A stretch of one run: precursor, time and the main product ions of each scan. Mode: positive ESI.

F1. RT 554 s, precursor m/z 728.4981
peak_mz | Height
----- | -----
728.4980 | 1.00
337.1064 | 0.02
725.4960 | 0.01
725.8295 | 0.01

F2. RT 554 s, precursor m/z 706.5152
peak_mz | Height
----- | -----
117.0914 | 1.00
175.1331 | 0.79
365.1372 | 0.74
157.1217 | 0.59
108.0861 | 0.56
99.0807 | 0.36
87.0453 | 0.31
233.1765 | 0.29
137.1075 | 0.27
702.9555 | 0.26
115.0762 | 0.26
337.1021 | 0.23
651.3344 | 0.21
703.4619 | 0.20
79.0657 | 0.19
101.0968 | 0.17
367.2744 | 0.14
703.5222 | 0.13
291.2182 | 0.13
195.1486 | 0.10
366.1378 | 0.09
166.1281 | 0.09

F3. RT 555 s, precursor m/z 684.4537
peak_mz | Height
----- | -----
684.4529 | 1.00
680.9396 | 0.24
681.4435 | 0.21
661.4535 | 0.11
295.0070 | 0.11
367.1333 | 0.08
681.9467 | 0.07
337.1073 | 0.07
267.0135 | 0.07
680.4321 | 0.05
365.1342 | 0.04
87.0474 | 0.04
223.0255 | 0.04
117.0935 | 0.04
177.0221 | 0.04
323.0760 | 0.04
277.0049 | 0.03
249.0092 | 0.03
268.0196 | 0.03
660.4473 | 0.03
660.9359 | 0.03

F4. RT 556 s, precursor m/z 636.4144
peak_mz | Height
----- | -----
636.4137 | 1.00
337.1023 | 0.16
325.2006 | 0.12
633.4390 | 0.09
333.2029 | 0.07
634.1517 | 0.06
633.1552 | 0.06
634.4721 | 0.05

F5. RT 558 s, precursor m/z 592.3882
peak_mz | Height
----- | -----
592.3875 | 1.00
589.4089 | 0.13
337.1073 | 0.08
590.4372 | 0.05
589.8931 | 0.04

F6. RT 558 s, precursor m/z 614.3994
peak_mz | Height
----- | -----
614.4043 | 1.00
611.4266 | 0.07
355.0759 | 0.07
611.3474 | 0.07
611.4791 | 0.06
317.2093 | 0.05

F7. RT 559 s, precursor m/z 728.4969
peak_mz | Height
----- | -----
728.4968 | 1.00
725.8351 | 0.07
725.4965 | 0.06
726.1652 | 0.04
726.4949 | 0.04
337.1049 | 0.02
726.9906 | 0.01
725.4059 | 0.01
726.8317 | 0.01
725.1613 | 0.01
726.5673 | 0.01
568.4893 | 0.01

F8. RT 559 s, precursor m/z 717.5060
peak_mz | Height
----- | -----
713.9768 | 1.00
714.4794 | 0.91
115.0759 | 0.60
447.2936 | 0.38
117.0915 | 0.36
387.2362 | 0.35
445.2761 | 0.34
714.9778 | 0.33
503.3174 | 0.29
311.1832 | 0.26
621.4174 | 0.24
389.2523 | 0.24
175.1320 | 0.23
561.3594 | 0.19
563.3770 | 0.19
505.3334 | 0.18
173.1175 | 0.17
231.1607 | 0.14
679.4667 | 0.14
619.4029 | 0.13
233.1766 | 0.13
369.2242 | 0.12

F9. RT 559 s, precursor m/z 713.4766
peak_mz | Height
----- | -----
713.4739 | 1.00
115.0750 | 0.18
387.2366 | 0.11
710.4232 | 0.07
503.3215 | 0.05
117.0920 | 0.05
561.3583 | 0.05
445.2798 | 0.04
679.4532 | 0.04
99.0807 | 0.04
709.9638 | 0.04
690.9652 | 0.04
389.2559 | 0.04
329.1929 | 0.04
311.1820 | 0.04
690.4609 | 0.04
108.0874 | 0.03
710.9642 | 0.03
619.4143 | 0.03
505.3336 | 0.03
563.3787 | 0.03
157.1243 | 0.02

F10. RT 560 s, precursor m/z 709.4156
peak_mz | Height
----- | -----
706.4769 | 1.00
706.8177 | 0.63
706.1467 | 0.49
365.1353 | 0.48
706.9688 | 0.39
707.4855 | 0.39
707.1577 | 0.27
709.4091 | 0.14
690.4730 | 0.11
707.4039 | 0.08
108.0864 | 0.08
705.9567 | 0.07
690.9751 | 0.07
175.1333 | 0.06
99.0828 | 0.06
117.0906 | 0.06
87.0457 | 0.05
366.1357 | 0.05
707.8263 | 0.04
233.1756 | 0.04
632.4246 | 0.04
118.0949 | 0.03

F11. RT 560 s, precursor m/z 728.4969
peak_mz | Height
----- | -----
728.4978 | 1.00
725.8313 | 0.21
725.4997 | 0.20
726.1635 | 0.19
726.4919 | 0.14
726.9870 | 0.09
337.1042 | 0.04
568.4974 | 0.02
726.8340 | 0.02
725.1660 | 0.02
706.4882 | 0.01
726.6606 | 0.01
115.0767 | 0.01
685.4262 | 0.01
184.8888 | 0.01
724.8473 | 0.01

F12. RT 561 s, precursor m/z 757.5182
peak_mz | Height
----- | -----
757.5198 | 1.00
755.5730 | 0.01
754.4835 | 0.01
753.9839 | 0.01
365.1358 | 0.01
117.0921 | 0.01
337.1077 | 0.01
184.0725 | 0.01
464.2849 | 0.01

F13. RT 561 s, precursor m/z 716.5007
peak_mz | Height
----- | -----
713.4744 | 1.00
713.9762 | 0.82
714.4778 | 0.37
714.9821 | 0.15
690.4734 | 0.05
387.2371 | 0.04
690.9694 | 0.04
115.0762 | 0.03
691.4756 | 0.02
117.0922 | 0.02
447.2969 | 0.02

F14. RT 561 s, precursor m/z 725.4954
peak_mz | Height
----- | -----
725.4994 | 1.00
723.3935 | 0.55
667.3283 | 0.13
723.5366 | 0.06
621.3246 | 0.06
568.4875 | 0.04
337.1070 | 0.04
611.2570 | 0.04
722.5294 | 0.04
521.2884 | 0.04
721.9748 | 0.04
668.3386 | 0.03
723.9689 | 0.03
184.8913 | 0.03

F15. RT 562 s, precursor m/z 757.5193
peak_mz | Height
----- | -----
757.5198 | 1.00
754.5040 | 0.01
117.0940 | 0.01
755.5555 | 0.01

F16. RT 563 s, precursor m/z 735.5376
peak_mz | Height
----- | -----
117.0914 | 1.00
108.0868 | 0.87
175.1350 | 0.72
115.0765 | 0.69
233.1750 | 0.60
87.0445 | 0.51
554.5136 | 0.45
157.1226 | 0.45
337.1021 | 0.29
733.4977 | 0.26
572.5262 | 0.26
99.0813 | 0.26
137.1077 | 0.25
555.5139 | 0.23
282.2813 | 0.23
264.2716 | 0.19
732.4683 | 0.18
573.5231 | 0.17
234.1749 | 0.16
300.2909 | 0.16
166.1265 | 0.16
536.5052 | 0.15

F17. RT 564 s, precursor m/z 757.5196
peak_mz | Height
----- | -----
757.5192 | 1.00
756.5129 | 0.02
757.0150 | 0.02

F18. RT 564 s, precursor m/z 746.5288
peak_mz | Height
----- | -----
447.2954 | 1.00
505.3346 | 0.88
389.2524 | 0.82
117.0918 | 0.72
563.3782 | 0.71
175.1339 | 0.70
621.4224 | 0.59
679.4639 | 0.55
233.1757 | 0.45
737.5045 | 0.39
157.1035 | 0.37
331.2098 | 0.36
313.2005 | 0.32
448.3003 | 0.29
157.1215 | 0.29
564.3848 | 0.27
186.1266 | 0.26
622.4196 | 0.24
371.2427 | 0.23
506.3409 | 0.23
99.0812 | 0.22
390.2557 | 0.22

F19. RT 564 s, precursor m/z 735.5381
peak_mz | Height
----- | -----
117.0915 | 1.00
175.1338 | 0.74
108.0866 | 0.47
115.0764 | 0.43
157.1229 | 0.40
87.0453 | 0.36
233.1758 | 0.33
99.0805 | 0.29
137.1081 | 0.26
309.2308 | 0.15
291.2199 | 0.15
204.1558 | 0.11
159.1389 | 0.11
166.1289 | 0.11
731.9787 | 0.10
425.3131 | 0.08
173.1156 | 0.07
367.2717 | 0.07
733.5605 | 0.06
554.5122 | 0.06
101.0602 | 0.05
251.1871 | 0.05

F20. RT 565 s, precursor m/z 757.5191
peak_mz | Height
----- | -----
757.5193 | 1.00
756.5103 | 0.04
757.0148 | 0.03

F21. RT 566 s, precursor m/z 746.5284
peak_mz | Height
----- | -----
447.2940 | 1.00
505.3369 | 0.79
117.0916 | 0.73
389.2534 | 0.68
563.3772 | 0.68
175.1339 | 0.61
621.4213 | 0.53
679.4609 | 0.45
737.5039 | 0.40
115.0759 | 0.28
331.2075 | 0.28
233.1751 | 0.25
313.1982 | 0.24
157.1035 | 0.24
186.1243 | 0.22
506.3397 | 0.21
157.1220 | 0.21
448.2972 | 0.20
564.3813 | 0.20
371.2411 | 0.20
622.4235 | 0.18
680.4641 | 0.17

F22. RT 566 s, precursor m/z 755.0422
peak_mz | Height
----- | -----
505.3376 | 1.00
447.2933 | 0.82
752.4768 | 0.58
621.4178 | 0.50
117.0915 | 0.48
563.3773 | 0.45
389.2562 | 0.43
175.1349 | 0.43
737.5073 | 0.42
233.1762 | 0.40
751.5251 | 0.38
752.9768 | 0.32
390.2521 | 0.32
387.2328 | 0.30
753.4620 | 0.29
365.1418 | 0.27
749.6629 | 0.27
750.6472 | 0.25

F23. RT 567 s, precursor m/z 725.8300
peak_mz | Height
----- | -----
725.8286 | 1.00
337.1057 | 0.06
723.5217 | 0.03
722.5305 | 0.03
722.4983 | 0.02
661.4556 | 0.02
685.4388 | 0.02
698.1913 | 0.02

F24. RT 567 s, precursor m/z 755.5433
peak_mz | Height
----- | -----
505.3371 | 1.00
447.2932 | 0.86
175.1345 | 0.67
389.2513 | 0.67
186.1253 | 0.63
679.4636 | 0.57
117.0904 | 0.54
337.1053 | 0.48
753.5483 | 0.47
115.0730 | 0.44
157.1222 | 0.41
737.5062 | 0.41
445.2771 | 0.39
365.1406 | 0.34
621.4076 | 0.32
503.3173 | 0.31
563.3759 | 0.30
752.4960 | 0.28
284.8187 | 0.25

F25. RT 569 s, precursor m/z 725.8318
peak_mz | Height
----- | -----
725.8312 | 1.00
337.1064 | 0.05
722.5203 | 0.03
723.5102 | 0.02
175.1340 | 0.02
722.4510 | 0.02
685.4446 | 0.02
621.4172 | 0.02
720.5903 | 0.02
233.0755 | 0.01
679.4490 | 0.01

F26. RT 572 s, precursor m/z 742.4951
peak_mz | Height
----- | -----
742.4954 | 1.00
719.4954 | 0.05
115.0758 | 0.05
719.9901 | 0.03
445.2788 | 0.03
447.2931 | 0.02
720.4890 | 0.02
387.2367 | 0.02
563.3755 | 0.02
117.0916 | 0.02
561.3600 | 0.02
329.1950 | 0.01
621.4182 | 0.01
679.4635 | 0.01
505.3359 | 0.01
503.3191 | 0.01
311.1816 | 0.01
157.1247 | 0.01
737.5134 | 0.01
739.4929 | 0.01
389.2533 | 0.01
313.1969 | 0.01

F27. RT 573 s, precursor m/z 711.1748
peak_mz | Height
----- | -----
709.1688 | 1.00
708.1708 | 0.90
711.1663 | 0.20
707.1730 | 0.05
108.0861 | 0.04
365.1395 | 0.04
175.1340 | 0.03
366.1410 | 0.02

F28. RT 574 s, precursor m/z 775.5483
peak_mz | Height
----- | -----
447.2948 | 1.00
505.3358 | 1.00
117.0921 | 0.95
389.2538 | 0.91
175.1344 | 0.65
563.3796 | 0.62
621.4216 | 0.59
679.4593 | 0.57
157.1042 | 0.56
737.5059 | 0.54
233.1756 | 0.36
186.1241 | 0.33
115.0762 | 0.32
331.2097 | 0.32
506.3402 | 0.29
622.4183 | 0.28
738.5092 | 0.24
680.4647 | 0.23
99.0799 | 0.22
448.2976 | 0.22
313.2018 | 0.21
619.4037 | 0.21

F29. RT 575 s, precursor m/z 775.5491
peak_mz | Height
----- | -----
447.2950 | 1.00
505.3371 | 0.87
389.2525 | 0.84
117.0917 | 0.77
175.1330 | 0.72
563.3771 | 0.71
621.4222 | 0.68
679.4614 | 0.57
737.5020 | 0.45
233.1767 | 0.39
186.1253 | 0.37
157.1038 | 0.34
564.3798 | 0.30
331.2107 | 0.26
157.1219 | 0.26
506.3386 | 0.24
313.2009 | 0.24
115.0754 | 0.23
390.2572 | 0.23
448.2996 | 0.23
622.4230 | 0.23
371.2404 | 0.21

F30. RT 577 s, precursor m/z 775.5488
peak_mz | Height
----- | -----
447.2939 | 1.00
389.2526 | 0.91
505.3348 | 0.85
117.0915 | 0.85
563.3775 | 0.69
175.1333 | 0.65
621.4208 | 0.63
679.4599 | 0.51
737.5021 | 0.50
331.2102 | 0.39
157.1049 | 0.37
233.1762 | 0.36
186.1246 | 0.35
313.1988 | 0.32
448.2981 | 0.29
157.1209 | 0.28
506.3392 | 0.27
115.0756 | 0.27
564.3812 | 0.24
622.4239 | 0.24
680.4667 | 0.22
371.2424 | 0.21

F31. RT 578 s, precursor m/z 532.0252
peak_mz | Height
----- | -----
532.0226 | 1.00
174.0728 | 0.11
191.0224 | 0.11
249.0594 | 0.10
365.1504 | 0.09
336.7992 | 0.08
318.7923 | 0.08
363.7908 | 0.07
426.8011 | 0.07
275.1611 | 0.06
381.8035 | 0.06
232.1118 | 0.06
148.9748 | 0.05
247.0480 | 0.05
316.7961 | 0.05
207.0192 | 0.05
361.7950 | 0.05
529.3986 | 0.05
481.2221 | 0.05
80.9522 | 0.05
203.0929 | 0.04

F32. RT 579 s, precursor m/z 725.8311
peak_mz | Height
----- | -----
725.8312 | 1.00
337.1086 | 0.01
685.4383 | 0.01
438.2868 | 0.01
338.1122 | 0.01
525.3570 | 0.01
563.3768 | 0.01
723.4753 | 0.01
389.2542 | 0.01
621.4127 | 0.01
447.2950 | 0.01
679.4579 | 0.01
438.8048 | 0.01
123.1178 | 0.01
467.3085 | 0.01
724.1104 | 0.01

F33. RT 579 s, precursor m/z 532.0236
peak_mz | Height
----- | -----
532.0236 | 1.00
275.1609 | 0.21
249.0639 | 0.10
189.0066 | 0.08
247.0488 | 0.08
174.0719 | 0.07
363.7887 | 0.07
408.7873 | 0.07
175.0686 | 0.06
203.0936 | 0.06
529.4207 | 0.06
447.2967 | 0.04
307.1127 | 0.04
331.2080 | 0.04
191.0013 | 0.04
318.7880 | 0.04
387.2373 | 0.04
231.0524 | 0.04
453.7896 | 0.03
530.3870 | 0.03
336.8029 | 0.03
365.1371 | 0.03

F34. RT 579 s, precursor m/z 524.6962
peak_mz | Height
----- | -----
389.2532 | 1.00
447.2887 | 0.91
115.0743 | 0.90
313.1984 | 0.79
522.6049 | 0.77
337.1090 | 0.57
380.2429 | 0.55
117.0909 | 0.54
505.3335 | 0.52
521.3785 | 0.48
387.2325 | 0.46
438.2846 | 0.44
445.2865 | 0.42
466.2993 | 0.37

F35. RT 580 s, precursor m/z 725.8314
peak_mz | Height
----- | -----
725.8310 | 1.00
337.1029 | 0.01
685.4277 | 0.01
723.5405 | 0.01
438.2881 | 0.01
447.3009 | 0.01
467.3026 | 0.01
672.9534 | 0.01
80.9482 | 0.01
619.4057 | 0.01
525.3522 | 0.01

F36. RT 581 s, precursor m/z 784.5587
peak_mz | Height
----- | -----
563.3787 | 1.00
621.4219 | 0.94
782.5787 | 0.85
117.0903 | 0.77
186.1240 | 0.72
505.3399 | 0.72
679.4671 | 0.69
389.2489 | 0.66
447.2939 | 0.61
725.8267 | 0.58
175.1334 | 0.57
737.4989 | 0.51
445.2789 | 0.44
726.1701 | 0.42
233.1775 | 0.38
331.2074 | 0.35
313.1985 | 0.31

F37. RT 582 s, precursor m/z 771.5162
peak_mz | Height
----- | -----
771.5168 | 1.00
447.2942 | 0.18
505.3350 | 0.14
117.0916 | 0.14
389.2507 | 0.12
563.3785 | 0.12
621.4197 | 0.11
115.0759 | 0.11
679.4632 | 0.09
175.1334 | 0.09
737.5030 | 0.08
387.2368 | 0.08
233.1737 | 0.07
561.3596 | 0.06
157.1032 | 0.06
157.1234 | 0.06
445.2802 | 0.06
313.1977 | 0.05
186.1245 | 0.05
99.0810 | 0.04
331.2110 | 0.04
564.3811 | 0.04

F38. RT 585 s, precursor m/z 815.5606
peak_mz | Height
----- | -----
815.5608 | 1.00
634.5737 | 0.01
787.0480 | 0.01
813.5371 | 0.01
812.5551 | 0.01
787.5275 | 0.01
338.1085 | 0.01

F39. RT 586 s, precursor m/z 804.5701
peak_mz | Height
----- | -----
802.8875 | 1.00
447.2913 | 0.26
117.0913 | 0.26
389.2523 | 0.25
505.3362 | 0.24
563.3748 | 0.19
679.4608 | 0.19
175.1326 | 0.18
621.4276 | 0.15
186.1258 | 0.14
157.1032 | 0.14
331.2101 | 0.14
233.1758 | 0.13
737.5025 | 0.12
796.5488 | 0.10
804.5581 | 0.10
313.1993 | 0.09
115.0759 | 0.08
795.5386 | 0.07
738.5060 | 0.07
802.5507 | 0.07
448.2979 | 0.07

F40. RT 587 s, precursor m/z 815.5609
peak_mz | Height
----- | -----
815.5610 | 1.00
634.5770 | 0.01
652.5928 | 0.01

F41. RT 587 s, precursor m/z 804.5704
peak_mz | Height
----- | -----
802.8845 | 1.00
447.2939 | 0.78
563.3784 | 0.58
389.2542 | 0.54
505.3355 | 0.50
117.0917 | 0.47
175.1323 | 0.46
621.4172 | 0.45
679.4605 | 0.43
737.5015 | 0.39
233.1750 | 0.32
157.1032 | 0.27
186.1245 | 0.25
157.1216 | 0.25
795.5483 | 0.23
331.2087 | 0.23
448.2963 | 0.23
680.4647 | 0.21
506.3376 | 0.18
115.0760 | 0.18
313.1998 | 0.16
445.2784 | 0.16

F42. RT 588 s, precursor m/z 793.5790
peak_mz | Height
----- | -----
175.1328 | 1.00
117.0914 | 0.98
108.0864 | 0.61
157.1231 | 0.42
115.0765 | 0.40
233.1753 | 0.39
99.0818 | 0.33
87.0437 | 0.31
137.1072 | 0.29
554.3675 | 0.26
467.3114 | 0.24
496.3287 | 0.23
525.3506 | 0.21
291.2165 | 0.18
496.8347 | 0.18
425.3138 | 0.18
438.2924 | 0.18
409.2679 | 0.17
101.0958 | 0.13
583.4136 | 0.10
408.2615 | 0.10
612.9232 | 0.09

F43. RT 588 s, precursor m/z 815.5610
peak_mz | Height
----- | -----
815.5607 | 1.00
634.5781 | 0.01

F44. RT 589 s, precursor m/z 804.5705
peak_mz | Height
----- | -----
447.2932 | 1.00
389.2520 | 0.90
505.3356 | 0.83
802.8860 | 0.83
117.0915 | 0.80
621.4194 | 0.68
563.3773 | 0.66
175.1336 | 0.63
679.4609 | 0.55
737.5030 | 0.50
157.1046 | 0.37
157.1221 | 0.32
313.1990 | 0.30
795.5494 | 0.29
186.1245 | 0.29
233.1764 | 0.29
680.4635 | 0.27
564.3821 | 0.26
115.0757 | 0.23
331.2096 | 0.23
622.4244 | 0.22
448.2987 | 0.22

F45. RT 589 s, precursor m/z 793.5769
peak_mz | Height
----- | -----
117.0912 | 1.00
175.1332 | 0.91
108.0865 | 0.84
157.1225 | 0.46
115.0756 | 0.40
137.1074 | 0.35
233.1743 | 0.30
87.0445 | 0.28
99.0804 | 0.24
166.1282 | 0.22
367.2672 | 0.21
291.2164 | 0.17
467.3091 | 0.15
496.3373 | 0.14
176.1380 | 0.13
409.2696 | 0.12
159.1379 | 0.11
380.2466 | 0.11
467.8050 | 0.09
101.0964 | 0.08
309.2261 | 0.08
231.1603 | 0.08

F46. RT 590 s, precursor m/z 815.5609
peak_mz | Height
----- | -----
815.5605 | 1.00
814.5516 | 0.07
815.0541 | 0.07

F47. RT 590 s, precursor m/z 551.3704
peak_mz | Height
----- | -----
551.3699 | 1.00
365.1475 | 0.03
249.0630 | 0.03
203.0925 | 0.03
174.0721 | 0.03
264.2747 | 0.02
307.1083 | 0.02
252.2713 | 0.02
247.0507 | 0.02
447.2932 | 0.02
175.0735 | 0.02
305.0941 | 0.01
158.9932 | 0.01
251.0600 | 0.01
539.2681 | 0.01
505.3431 | 0.01
367.1418 | 0.01
115.9637 | 0.01
282.2802 | 0.01
389.2556 | 0.01
209.0303 | 0.01
337.1044 | 0.01

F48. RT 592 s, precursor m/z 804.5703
peak_mz | Height
----- | -----
447.2936 | 1.00
389.2516 | 0.90
117.0915 | 0.87
505.3363 | 0.81
563.3769 | 0.80
621.4191 | 0.71
679.4612 | 0.69
175.1332 | 0.62
802.8853 | 0.54
737.5042 | 0.50
795.5442 | 0.40
115.0760 | 0.37
157.1035 | 0.35
233.1750 | 0.34
157.1228 | 0.34
186.1239 | 0.32
564.3825 | 0.30
331.2106 | 0.29
622.4214 | 0.27
561.3621 | 0.25
448.2970 | 0.25
680.4653 | 0.25

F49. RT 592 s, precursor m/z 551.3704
peak_mz | Height
----- | -----
551.3701 | 1.00
191.0199 | 0.03
505.3319 | 0.03
174.0722 | 0.02
481.2361 | 0.02
189.0072 | 0.02
264.2719 | 0.02
247.0515 | 0.02
447.2879 | 0.02
289.0987 | 0.02
203.0910 | 0.02
483.2197 | 0.02
249.0632 | 0.01
389.2489 | 0.01
232.1141 | 0.01
250.0670 | 0.01
183.0774 | 0.01
209.0315 | 0.01
539.2814 | 0.01
549.7064 | 0.01
331.2234 | 0.01

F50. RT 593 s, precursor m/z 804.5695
peak_mz | Height
----- | -----
447.2938 | 1.00
505.3355 | 0.90
389.2517 | 0.89
563.3784 | 0.86
117.0916 | 0.85
621.4202 | 0.74
679.4602 | 0.74
801.0388 | 0.59
175.1335 | 0.59
802.8846 | 0.59
737.5036 | 0.51
115.0758 | 0.42
801.5417 | 0.41
795.5422 | 0.40
233.1763 | 0.38
331.2098 | 0.33
186.1246 | 0.33
157.1032 | 0.31
313.1989 | 0.29
445.2791 | 0.29
157.1215 | 0.28
506.3384 | 0.26

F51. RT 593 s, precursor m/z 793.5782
peak_mz | Height
----- | -----
117.0914 | 1.00
175.1338 | 0.82
108.0859 | 0.54
115.0759 | 0.49
87.0442 | 0.40
157.1228 | 0.37
233.1741 | 0.37
99.0811 | 0.36
137.1076 | 0.27
166.1275 | 0.20
367.2693 | 0.13
409.2690 | 0.13
438.2881 | 0.12
425.3116 | 0.12
438.7861 | 0.11
251.1851 | 0.11
309.2300 | 0.10
291.2203 | 0.10
467.3058 | 0.10
496.3331 | 0.09
176.1385 | 0.08
173.1172 | 0.08

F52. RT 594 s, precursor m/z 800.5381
peak_mz | Height
----- | -----
800.5367 | 1.00
447.2938 | 0.30
389.2522 | 0.29
563.3784 | 0.28
505.3355 | 0.27
117.0919 | 0.25
621.4185 | 0.24
679.4618 | 0.24
175.1331 | 0.19
737.5051 | 0.16
795.5450 | 0.14
115.0755 | 0.13
313.1979 | 0.10
233.1746 | 0.10
445.2784 | 0.10
331.2097 | 0.09
186.1237 | 0.09
157.1229 | 0.09
561.3623 | 0.08
680.4668 | 0.08
157.1042 | 0.08
619.4048 | 0.08

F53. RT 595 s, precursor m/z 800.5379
peak_mz | Height
----- | -----
800.5377 | 1.00
447.2948 | 0.15
117.0913 | 0.15
505.3371 | 0.15
563.3773 | 0.15
389.2535 | 0.13
175.1335 | 0.13
621.4191 | 0.11
737.5052 | 0.11
679.4587 | 0.10
115.0761 | 0.08
795.5460 | 0.08
157.1039 | 0.06
331.2099 | 0.06
186.1242 | 0.06
157.1224 | 0.06
233.1746 | 0.06
503.3209 | 0.05
387.2367 | 0.05
561.3582 | 0.05
445.2800 | 0.05
680.4641 | 0.04

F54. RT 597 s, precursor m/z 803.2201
peak_mz | Height
----- | -----
800.5383 | 1.00
801.0401 | 0.97
803.2203 | 0.64
801.5390 | 0.59
621.4218 | 0.08
447.2962 | 0.08
117.0919 | 0.08
563.3803 | 0.08
679.4608 | 0.07
389.2510 | 0.07
505.3351 | 0.07
737.5052 | 0.07
175.1331 | 0.05
186.1247 | 0.05
800.0319 | 0.05
777.5350 | 0.04
233.1743 | 0.04
157.1054 | 0.04
795.5384 | 0.04
331.2072 | 0.04
778.5439 | 0.03
503.3210 | 0.03

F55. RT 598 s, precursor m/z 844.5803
peak_mz | Height
----- | -----
844.5820 | 1.00
841.9119 | 0.02
842.2513 | 0.02
841.5848 | 0.02
337.1048 | 0.01
842.5894 | 0.01
815.5533 | 0.01
816.0651 | 0.01
117.0909 | 0.01

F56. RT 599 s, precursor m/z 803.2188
peak_mz | Height
----- | -----
803.2216 | 1.00
800.5372 | 0.99
801.0404 | 0.78
801.5414 | 0.46
447.2932 | 0.09
505.3362 | 0.09
389.2520 | 0.08
563.3810 | 0.07
117.0924 | 0.07
679.4661 | 0.05
737.5049 | 0.05
800.0322 | 0.04
621.4164 | 0.04
795.5372 | 0.03
738.5004 | 0.03
233.1751 | 0.02
331.2117 | 0.02
157.1230 | 0.02
777.5390 | 0.02
778.5289 | 0.02
799.5079 | 0.02
313.2026 | 0.02

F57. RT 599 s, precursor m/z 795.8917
peak_mz | Height
----- | -----
467.3089 | 1.00
496.3314 | 1.00
117.0919 | 0.74
409.2681 | 0.69
467.8126 | 0.65
438.2881 | 0.64
380.2460 | 0.60
525.3484 | 0.56
447.2950 | 0.53
554.3730 | 0.52
525.8535 | 0.48
175.1336 | 0.43
186.1233 | 0.41
351.2256 | 0.36
438.7912 | 0.36
389.2536 | 0.33
583.8945 | 0.33
612.9120 | 0.32
583.3911 | 0.31
337.1051 | 0.30
554.8710 | 0.29
371.2410 | 0.27

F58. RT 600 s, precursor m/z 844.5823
peak_mz | Height
----- | -----
844.5817 | 1.00
841.9163 | 0.01
842.5842 | 0.01
842.2426 | 0.01
841.5807 | 0.01
337.1058 | 0.01

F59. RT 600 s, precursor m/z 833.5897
peak_mz | Height
----- | -----
447.2939 | 1.00
563.3773 | 0.86
117.0915 | 0.76
621.4197 | 0.74
389.2532 | 0.74
505.3348 | 0.72
175.1347 | 0.64
679.4633 | 0.54
737.5033 | 0.47
795.5409 | 0.46
115.0767 | 0.41
157.1217 | 0.37
157.1045 | 0.33
564.3818 | 0.31
233.1746 | 0.30
186.1243 | 0.29
331.2084 | 0.29
506.3382 | 0.24
796.5417 | 0.24
738.5092 | 0.24
619.3969 | 0.21
680.4633 | 0.21

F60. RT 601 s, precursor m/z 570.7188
peak_mz | Height
----- | -----
570.7184 | 1.00
247.0470 | 0.03
337.1093 | 0.03
203.0952 | 0.02
261.1136 | 0.01
567.3925 | 0.01
389.2516 | 0.01
387.2396 | 0.01
445.2828 | 0.01
505.3329 | 0.01

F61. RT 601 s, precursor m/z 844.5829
peak_mz | Height
----- | -----
844.5817 | 1.00
841.9069 | 0.01
842.2485 | 0.01

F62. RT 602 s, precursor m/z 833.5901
peak_mz | Height
----- | -----
447.2930 | 1.00
117.0912 | 0.92
389.2518 | 0.89
505.3368 | 0.80
679.4610 | 0.72
563.3774 | 0.72
621.4189 | 0.69
737.5049 | 0.63
175.1331 | 0.60
186.1241 | 0.49
233.1759 | 0.46
795.5436 | 0.40
157.1219 | 0.38
157.1033 | 0.38
115.0762 | 0.32
331.2091 | 0.30
680.4682 | 0.29
622.4225 | 0.26
506.3384 | 0.25
313.1995 | 0.23
448.2983 | 0.23
99.0807 | 0.23

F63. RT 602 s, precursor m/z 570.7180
peak_mz | Height
----- | -----
570.7166 | 1.00
247.0454 | 0.02
174.0754 | 0.02
447.2902 | 0.02
563.3751 | 0.01
365.1431 | 0.01
249.0638 | 0.01
337.1027 | 0.01
261.1370 | 0.01
189.0090 | 0.01
389.2540 | 0.01
203.0942 | 0.01
209.0329 | 0.01
307.1054 | 0.01
175.0685 | 0.01
313.1946 | 0.01
568.7078 | 0.01
567.3983 | 0.01
183.0814 | 0.01
191.0189 | 0.01

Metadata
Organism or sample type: Homo sapiens
Mass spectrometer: maXis
Clinical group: pregnant
Treatment: after probiotic supplement
Method: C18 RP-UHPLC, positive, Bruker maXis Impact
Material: rectal swab
Dataset: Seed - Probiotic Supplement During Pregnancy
